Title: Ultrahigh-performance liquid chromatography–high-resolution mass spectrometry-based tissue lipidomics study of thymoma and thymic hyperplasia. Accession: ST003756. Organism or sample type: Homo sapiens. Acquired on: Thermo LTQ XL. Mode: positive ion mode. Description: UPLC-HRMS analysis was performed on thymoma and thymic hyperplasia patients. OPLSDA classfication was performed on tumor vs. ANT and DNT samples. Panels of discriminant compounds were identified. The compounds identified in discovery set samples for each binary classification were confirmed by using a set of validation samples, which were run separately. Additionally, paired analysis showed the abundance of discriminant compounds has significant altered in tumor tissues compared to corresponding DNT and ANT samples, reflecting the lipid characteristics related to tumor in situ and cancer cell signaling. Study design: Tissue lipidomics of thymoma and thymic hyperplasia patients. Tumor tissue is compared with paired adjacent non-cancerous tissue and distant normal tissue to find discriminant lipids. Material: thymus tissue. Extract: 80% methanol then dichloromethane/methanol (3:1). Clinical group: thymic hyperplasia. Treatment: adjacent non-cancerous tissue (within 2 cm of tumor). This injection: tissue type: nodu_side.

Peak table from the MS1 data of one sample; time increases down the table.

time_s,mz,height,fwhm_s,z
79,688.451,1.5e4,6,-
79,106.049,1.3e4,9,-
79,985.639,1.3e4,8,1
79,282.272,6.5e4,8,-
79,963.636,4.5e4,6,1
79,156.076,2.1e4,17,-
79,353.265,1.8e4,5,-
79,707.500,1.6e4,5,-
79,520.277,1.4e4,6,-
80,369.310,3.4e4,5,-
80,920.682,3.3e4,6,1
80,196.837,2.5e4,11,-
80,651.546,2.3e4,5,-
80,458.303,1.6e4,22,1
80,429.367,1.6e4,5,-
80,634.535,1.2e4,5,-
81,876.657,4.7e4,6,1
81,983.604,3.2e4,8,1
81,340.393,2.7e4,7,-
81,897.586,2.4e4,6,1
81,240.268,1.8e4,6,-
81,364.340,1.2e4,10,-
81,320.254,1.1e4,8,-
82,102.127,1.0e5,6,-
82,589.564,3.7e4,10,1
82,853.561,2.6e4,6,1
82,534.353,1.7e4,10,-
83,832.632,6.8e4,6,1
83,296.294,5.7e4,9,-
83,546.434,2.4e4,7,-
84,184.073,9.4e4,6,-
84,308.294,5.3e4,8,-
84,809.535,2.0e4,6,1
84,295.274,1.8e4,6,-
84,196.840,1.3e4,11,-
85,788.607,8.5e4,7,1
85,396.291,2.1e4,7,1
86,148.060,1.3e5,27,-
86,302.305,3.4e4,19,-
86,628.192,3.3e4,7,1
86,551.548,1.5e4,6,1
86,270.279,1.1e4,8,-
87,765.509,1.2e4,7,1
88,744.581,1.0e5,6,1
88,510.390,9.1e4,7,1
88,162.112,7.8e4,19,-
88,558.435,6.7e4,6,1
89,184.073,1.2e5,5,-
89,426.466,6.3e4,6,1
90,262.253,1.1e4,6,-
91,118.086,1.3e5,11,-
91,700.555,1.0e5,6,1
91,482.419,7.9e4,7,1
91,172.133,2.4e4,86,-
91,341.315,1.8e4,8,-
91,747.529,1.4e4,6,2
92,460.268,5.1e4,17,-
92,725.518,1.6e4,7,2
93,113.107,1.3e5,16,-
93,703.505,1.8e4,7,2
94,656.529,8.6e4,6,1
94,356.326,7.4e4,5,1
95,382.342,7.8e4,6,1
95,116.106,1.8e4,19,-
95,551.418,1.7e4,8,1
95,468.342,1.2e4,8,-
96,681.492,3.2e4,7,2
96,358.276,2.6e4,7,-
96,427.398,1.4e4,7,-
97,612.502,5.0e4,6,1
97,130.158,2.2e4,21,-
97,436.340,1.6e4,16,-
98,177.033,8.7e4,23,-
98,659.479,4.7e4,6,2
98,145.169,4.0e4,19,-
98,116.143,2.0e4,14,-
98,141.138,1.6e4,22,-
98,477.378,1.2e4,6,1
99,113.107,1.3e5,9,-
99,115.122,9.1e4,20,-
99,311.013,3.5e4,16,-
99,139.122,3.1e4,17,-
99,125.107,1.5e4,19,-
100,637.466,4.6e4,6,2
100,250.956,2.3e4,13,-
101,568.476,3.4e4,7,1
101,100.111,1.6e4,19,-
101,186.043,1.2e4,21,-
103,565.565,1.2e5,5,1
103,615.453,4.2e4,6,2
104,355.331,6.2e4,5,1
105,344.261,5.1e4,8,1
105,593.441,2.1e4,9,2
105,790.556,1.8e4,14,1
105,524.450,1.7e4,6,1
106,591.581,6.6e4,16,1
106,492.351,1.4e4,7,1
106,816.571,1.4e4,13,-
107,301.321,1.0e5,9,1
107,348.265,5.5e4,6,1
